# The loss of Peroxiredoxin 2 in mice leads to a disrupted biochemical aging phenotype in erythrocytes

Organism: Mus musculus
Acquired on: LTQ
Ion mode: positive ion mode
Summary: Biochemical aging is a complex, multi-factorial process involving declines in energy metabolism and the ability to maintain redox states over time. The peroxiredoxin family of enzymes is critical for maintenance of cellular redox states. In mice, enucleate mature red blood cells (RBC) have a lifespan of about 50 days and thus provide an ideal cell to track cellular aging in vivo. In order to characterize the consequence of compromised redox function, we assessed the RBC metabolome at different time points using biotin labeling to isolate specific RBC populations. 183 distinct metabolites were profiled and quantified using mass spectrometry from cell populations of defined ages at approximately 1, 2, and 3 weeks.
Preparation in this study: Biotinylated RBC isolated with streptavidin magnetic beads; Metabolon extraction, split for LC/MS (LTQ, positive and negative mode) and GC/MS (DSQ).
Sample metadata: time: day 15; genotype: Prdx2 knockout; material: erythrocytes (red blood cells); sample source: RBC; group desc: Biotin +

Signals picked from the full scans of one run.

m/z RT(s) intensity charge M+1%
445.3 347 2.8e4 - -
824.4 347 2.8e4 - -
385.4 347 2.4e4 - -
567.4 347 2.1e4 - -
802.3 347 2.0e4 - -
586.3 347 2.0e4 - -
331.2 347 1.7e4 - -
215.2 347 1.3e4 - -
846.0 347 1.1e4 - -
845.3 347 1.1e4 - -
438.4 347 1.0e4 - -
701.8 347 1.0e4 - -
273.3 347 2.2e4 - -
720.4 347 2.1e4 - -
213.1 347 1.8e4 - -
679.5 347 1.7e4 - -
226.2 347 1.2e4 - -
292.2 347 1.1e4 - -
386.2 348 3.2e4 - -
349.3 348 2.0e4 - -
866.6 348 1.7e4 - -
286.1 348 1.5e4 - -
265.2 348 1.1e4 - -
903.6 348 9.9e3 - -
743.7 348 7.3e3 - -
149.1 348 3.8e4 - -
869.7 348 2.7e4 - -
467.2 348 2.6e4 - -
838.4 348 2.3e4 - -
192.2 348 1.7e4 - -
342.4 348 1.2e4 - -
526.0 348 4.4e4 1 45
585.3 348 2.4e4 - -
953.8 348 2.4e4 - -
172.2 348 2.1e4 - -
860.0 348 1.9e4 - -
300.2 348 1.7e4 - -
468.2 348 1.5e4 - -
427.4 348 1.4e4 - -
158.2 348 1.3e4 - -
146.2 348 8.5e3 - -
681.6 349 4.2e4 1 60
871.6 349 2.9e4 - -
870.8 349 2.6e4 - -
148.4 349 2.5e4 - -
796.5 349 2.0e4 - -
586.8 349 2.0e4 - -
296.1 349 1.7e4 - -
469.2 349 1.5e4 - -
194.3 349 1.5e4 - -
230.1 349 1.3e4 - -
425.4 349 1.2e4 - -
267.1 349 1.1e4 - -
768.1 349 3.3e4 - -
807.5 349 2.4e4 - -
306.4 349 1.9e4 - -
856.2 349 1.6e4 - -
295.3 349 1.4e4 - -
532.1 349 1.4e4 - -
873.6 349 1.3e4 - -
843.9 349 1.3e4 1 72
529.4 349 1.2e4 - -
677.3 349 1.2e4 - -
128.4 349 9.4e3 - -
673.2 350 1.8e4 - -
433.3 350 1.4e4 - -
257.2 350 1.4e4 - -
686.5 350 1.2e4 - -
514.2 350 1.1e4 - -
127.2 350 1.0e4 - -
352.3 350 1.0e4 - -
289.2 350 1.0e4 - -
902.3 350 9.9e3 - -
252.2 350 9.0e3 - -
118.2 350 8.3e3 - -
436.0 350 3.8e4 - -
538.2 350 3.4e4 1 45
168.1 350 2.8e4 - -
838.6 350 2.6e4 - -
114.2 350 2.3e4 - -
196.0 350 2.3e4 - -
547.5 350 2.3e4 - -
177.0 350 2.2e4 - -
887.4 350 1.9e4 - -
803.7 350 1.8e4 - -
710.5 350 1.5e4 - -
689.5 350 1.5e4 - -
823.6 350 1.4e4 - -
774.5 350 1.3e4 - -
430.3 350 1.1e4 - -
894.8 350 1.0e4 - -
609.6 350 9.3e3 - -
577.5 350 9.2e3 - -
132.2 350 8.8e3 - -
162.1 350 8.7e3 - -
513.2 350 7.7e3 - -
369.4 350 4.2e4 - -
888.5 350 3.7e4 - -
853.7 350 3.1e4 1 56
195.0 350 3.0e4 - -
232.1 350 2.0e4 - -
245.2 350 2.0e4 - -
233.4 350 2.0e4 - -
711.6 350 1.9e4 - -
422.1 350 1.7e4 - -
274.2 350 1.7e4 - -
822.3 350 1.6e4 - -
717.2 350 1.6e4 - -
170.1 350 1.5e4 - -
882.6 350 1.3e4 - -
326.3 350 1.2e4 - -
537.5 350 1.2e4 - -
636.4 350 1.2e4 - -
137.1 350 9.0e3 - -
116.2 350 8.1e3 - -
886.2 350 7.9e3 - -
675.4 350 7.7e3 - -
411.9 351 5.4e4 - -
152.1 351 4.9e4 - -
477.9 351 3.1e4 - -
667.8 351 3.0e4 - -
867.5 351 2.7e4 - -
605.7 351 2.7e4 - -
223.2 351 2.5e4 - -
124.1 351 2.0e4 - -
642.5 351 1.8e4 - -
837.8 351 1.6e4 - -
211.1 351 1.5e4 - -
600.3 351 1.5e4 - -
219.3 351 1.2e4 - -
317.3 351 1.2e4 - -
247.1 351 1.1e4 - -
731.7 351 1.0e4 - -
738.3 351 9.2e3 - -
138.2 351 8.3e3 - -
897.6 351 6.2e4 1 46
375.2 351 4.4e4 - -
604.6 351 4.0e4 - -
645.6 351 3.4e4 - -
598.4 351 3.1e4 - -
357.3 351 2.5e4 - -
224.2 351 2.2e4 - -
387.3 351 2.1e4 - -
290.2 351 1.4e4 - -
231.1 351 1.4e4 - -
315.2 351 1.4e4 - -
259.2 351 1.3e4 - -
380.2 351 1.3e4 - -
680.2 351 1.3e4 - -
610.1 351 1.2e4 - -
314.2 351 1.2e4 - -
400.4 351 1.2e4 - -
221.2 351 1.1e4 - -
637.6 351 1.0e4 - -
737.7 351 9.5e3 - -
509.4 351 7.4e3 - -
141.2 351 7.3e3 - -
694.5 351 7.1e3 - -
284.3 352 7.0e4 - -
623.6 352 5.7e4 - -
454.1 352 4.7e4 1 44
202.1 352 4.1e4 - -
900.4 352 3.1e4 1 28
791.4 352 2.8e4 - -
373.2 352 2.6e4 - -
829.7 352 2.6e4 - -
285.3 352 2.5e4 - -
379.3 352 2.0e4 - -
554.4 352 2.0e4 - -
316.1 352 1.7e4 - -
914.0 352 1.7e4 - -
511.7 352 1.6e4 - -
885.2 352 1.5e4 - -
882.2 352 1.5e4 - -
883.0 352 1.4e4 - -
864.6 352 1.2e4 - -
756.6 352 1.2e4 - -
735.6 352 1.2e4 - -
793.8 352 1.2e4 - -
458.0 352 1.2e4 - -
772.5 352 1.1e4 - -
437.7 352 9.6e3 - -
237.3 352 9.1e3 - -
891.4 352 9.0e3 - -
480.2 352 7.6e3 - -
412.5 352 3.3e4 - -
377.2 352 2.4e4 - -
437.3 352 1.9e4 - -
604.0 352 1.9e4 - -
876.1 352 1.8e4 - -
860.6 352 1.7e4 - -
614.2 352 1.7e4 - -
358.1 352 1.4e4 - -
848.6 352 1.4e4 - -
889.4 352 1.4e4 - -
193.1 352 1.3e4 - -
191.1 352 1.3e4 - -
235.1 352 1.2e4 - -
878.4 352 1.2e4 1 71
906.6 352 1.2e4 - -
